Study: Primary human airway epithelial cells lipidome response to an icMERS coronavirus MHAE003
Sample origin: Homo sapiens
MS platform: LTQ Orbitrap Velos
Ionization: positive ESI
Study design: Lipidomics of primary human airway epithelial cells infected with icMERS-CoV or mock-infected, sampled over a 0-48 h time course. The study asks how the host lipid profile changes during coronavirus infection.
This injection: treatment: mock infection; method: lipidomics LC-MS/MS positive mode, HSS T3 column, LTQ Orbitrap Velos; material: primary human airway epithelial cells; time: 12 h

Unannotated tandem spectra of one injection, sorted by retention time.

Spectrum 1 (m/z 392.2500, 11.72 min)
mz,intensity
207.112,56
224.139,27
290.184,25
306.181,21
307.185,57
308.197,999
374.244,417
392.254,214

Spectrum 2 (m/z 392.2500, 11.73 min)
mz,intensity
289.325,21
290.334,23
307.332,41
308.349,180
374.355,999
375.046,111

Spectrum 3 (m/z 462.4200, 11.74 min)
mz,intensity
140.205,85
141.237,37
321.485,114
322.492,245
323.461,45
348.505,464
349.485,999
350.467,186

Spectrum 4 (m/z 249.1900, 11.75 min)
mz,intensity
132.174,80
133.062,33
135.132,85
149.098,99
151.125,40
163.186,82
165.175,52
175.210,136
176.154,32
179.120,82
205.209,31
207.188,65
221.237,63
231.285,999

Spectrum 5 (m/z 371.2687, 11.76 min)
mz,intensity
129.121,40
195.170,48
231.185,161
241.218,57
251.253,30
253.237,32
255.313,92
258.310,28
259.284,157
269.235,247
270.871,28
283.352,55
287.326,165
295.317,31
308.374,293
309.366,56
313.368,162
315.274,924
316.063,57
325.373,164
326.355,204
327.344,67
329.270,187
335.332,159
336.271,35
339.320,378
343.420,63
353.357,999
354.368,200
355.271,145

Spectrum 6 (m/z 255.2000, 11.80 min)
mz,intensity
99.133,35
109.130,101
113.149,77
121.160,49
125.119,117
137.183,154
139.139,80
140.160,71
143.179,27
151.159,606
152.179,28
153.183,155
167.174,207
180.144,20
183.203,45
191.232,487
195.226,899
199.151,72
210.028,31
219.275,999
220.207,65
227.211,75
238.294,94

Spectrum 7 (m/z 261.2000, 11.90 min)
mz,intensity
121.140,42
123.135,174
135.129,137
139.091,279
140.068,29
149.176,636
159.127,57
173.190,47
187.223,292
203.250,189
219.266,166
233.272,999
234.082,70
244.083,248

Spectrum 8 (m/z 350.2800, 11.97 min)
mz,intensity
125.076,38
140.156,76
149.190,74
181.217,35
182.180,29
184.204,327
219.270,29
226.281,26
233.171,35
234.274,29
238.153,75
250.296,26
262.261,60
266.265,113
268.267,28
278.344,53
287.342,89
290.364,114
292.367,93
293.326,37
305.370,207
313.378,25
315.301,52
320.261,29
322.396,60
332.364,999
333.388,788

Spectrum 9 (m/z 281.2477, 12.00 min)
mz,intensity
123.164,999
133.171,221
135.161,202
137.179,345
145.159,258
149.145,341
151.192,350
179.211,366
195.201,337
207.214,726
221.170,707
225.281,677
236.169,166
239.287,259
244.259,302
272.193,308

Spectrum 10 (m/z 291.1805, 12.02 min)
mz,intensity
163.166,21
173.137,27
179.182,202
193.186,35
221.281,31
233.273,39
235.121,999
235.797,100
264.160,26
273.288,311
274.228,36

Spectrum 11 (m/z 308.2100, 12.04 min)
mz,intensity
103.869,151
105.109,123
148.149,184
149.124,127
157.113,152
190.241,94
198.228,93
208.187,177
225.198,462
250.276,92
272.223,999
273.277,81
279.705,242
289.683,209
300.013,565

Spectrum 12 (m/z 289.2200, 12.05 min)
mz,intensity
109.101,20
121.101,16
125.096,16
135.080,47
139.112,24
149.060,434
149.096,27
163.112,23
167.106,105
171.117,34
173.096,17
175.112,23
177.091,17
187.111,41
189.127,31
191.106,21
197.132,18
201.127,32
203.143,31
205.122,15
215.143,57
219.101,43
219.137,22
227.179,18
229.158,31
231.138,182
231.173,14
231.210,14
233.117,48
233.154,40
243.174,117
261.185,16
271.169,87
271.205,115
271.240,15
289.216,999

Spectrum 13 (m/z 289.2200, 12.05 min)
mz,intensity
149.150,86
167.173,102
201.241,26
203.228,28
215.239,60
219.117,46
227.260,195
229.255,28
231.248,115
233.219,79
243.243,93
245.272,48
261.292,37
271.314,999
271.927,92

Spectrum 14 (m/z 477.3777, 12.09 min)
mz,intensity
98.096,8
102.128,100
140.107,12
140.143,11
191.106,9
211.130,85
293.208,9
305.244,21
323.255,154
364.283,10
365.253,383
405.333,13
477.377,999

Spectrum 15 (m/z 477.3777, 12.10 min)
mz,intensity
211.241,38
365.450,999
375.400,25
376.422,22
390.429,48
405.496,33
417.347,33
419.510,33
421.367,21
442.447,33
445.443,22
458.540,23
459.504,141
460.447,85

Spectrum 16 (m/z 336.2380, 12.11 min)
mz,intensity
123.164,42
137.172,28
149.186,86
179.210,45
209.268,39
215.192,66
235.283,26
249.306,26
263.322,30
280.339,27
291.358,85
292.305,227
295.327,39
301.314,70
309.368,75
319.376,999
320.299,51

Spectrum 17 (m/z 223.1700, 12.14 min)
mz,intensity
109.090,53
123.105,74
139.112,82
147.151,96
149.135,72
153.147,154
166.122,206
167.132,275
177.226,125
179.136,60
181.185,66
205.252,999
206.091,56
207.065,102

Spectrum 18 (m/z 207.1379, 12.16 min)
mz,intensity
107.857,22
124.123,56
127.020,23
137.105,947
138.092,62
151.137,970
165.208,130
189.189,999
190.140,122

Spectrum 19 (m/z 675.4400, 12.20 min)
mz,intensity
95.049,38
95.086,46
109.101,26
111.044,42
113.060,20
133.086,251
137.060,27
140.143,130
155.070,29
177.112,44
195.123,25
199.096,24
227.200,999
287.147,23
424.228,32
536.351,30
562.358,173
563.358,56
574.436,22
603.409,34
628.451,22
647.536,23

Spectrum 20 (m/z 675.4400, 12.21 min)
mz,intensity
227.271,108
535.802,21
536.576,36
562.597,98
563.596,97
613.983,23
615.179,24
617.568,21
643.567,22
645.390,24
657.760,76
658.663,336
667.144,999

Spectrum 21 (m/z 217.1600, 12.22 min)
mz,intensity
95.108,999
123.106,21
133.066,32
135.095,302
149.160,44
158.129,25
159.191,28
161.126,143
173.145,46
176.193,25
199.219,269

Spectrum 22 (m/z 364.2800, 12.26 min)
mz,intensity
149.032,628
150.145,378
163.210,617
193.241,305
195.230,277
203.105,307
242.092,312
244.933,315
265.205,364
267.275,362
304.347,999
305.314,591
318.332,714
332.381,995
336.778,390
348.311,438
349.400,620

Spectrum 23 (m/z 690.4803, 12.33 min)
mz,intensity
392.380,37
424.348,24
475.502,65
531.568,44
536.501,90
549.601,23
550.713,80
551.670,50
560.582,30
562.189,32
577.582,273
578.513,805
579.572,73
588.583,54
589.702,25
596.725,23
614.715,29
615.774,24
616.754,72
618.681,93
629.773,29
630.689,54
631.691,27
632.624,45
643.667,866
644.690,160
645.547,25
646.878,31
658.383,39
659.154,23
660.929,25
672.631,364
673.749,111
675.614,999
676.670,106
681.761,69

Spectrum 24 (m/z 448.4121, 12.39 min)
mz,intensity
140.142,478
140.833,32
336.416,999
337.328,20
346.402,26
385.309,36
388.394,21
390.404,268
403.364,50
413.389,23
416.493,33
430.427,148
431.388,57
432.273,25

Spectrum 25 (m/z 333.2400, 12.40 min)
mz,intensity
123.145,37
149.112,39
193.230,28
207.191,30
211.230,126
221.282,29
249.289,35
255.271,100
263.311,55
265.252,24
275.330,48
291.344,53
297.355,43
305.334,41
315.360,999

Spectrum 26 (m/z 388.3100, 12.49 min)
mz,intensity
163.086,40
300.324,42
325.358,97
332.371,23
343.264,113
353.349,21
355.388,77
370.419,100
371.397,999
372.210,23

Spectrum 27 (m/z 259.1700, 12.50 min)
mz,intensity
109.114,50
119.135,21
121.154,25
129.081,25
137.146,183
149.103,854
157.167,25
161.193,71
165.183,29
169.186,24
185.153,434
186.081,21
199.163,178
200.194,31
201.203,322
203.174,643
203.785,136
213.242,129
215.254,128
217.223,419
218.044,31
223.156,51
231.245,401
241.275,999
242.258,69

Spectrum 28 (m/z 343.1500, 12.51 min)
mz,intensity
135.141,25
149.044,281
167.118,28
175.180,36
179.206,28
193.163,28
205.112,154
211.233,26
215.235,37
219.228,167
220.214,528
221.217,591
243.296,37
255.305,39
257.320,53
259.218,47
269.308,99
273.316,42
279.224,38
283.348,154
287.058,374
299.370,72
300.326,31
301.369,70
302.245,26
309.255,26
313.361,26
315.358,75
325.379,999
326.372,141
327.288,33

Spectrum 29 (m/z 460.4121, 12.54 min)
mz,intensity
199.257,25
209.258,116
235.202,77
247.783,24
275.330,21
300.750,87
305.267,21
315.351,47
349.416,247
350.108,97
353.355,30
357.396,27
359.283,58
374.118,23
379.467,35
388.418,50
397.479,92
399.780,25
400.459,47
402.865,33
404.470,999
405.376,86
414.416,65
428.451,36
442.522,342

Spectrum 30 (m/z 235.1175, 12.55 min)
mz,intensity
113.115,139
138.123,65
159.160,27
174.178,46
177.014,130
177.798,31
179.097,499
179.926,37
193.194,67
194.064,42
199.234,20
217.270,999
218.002,49
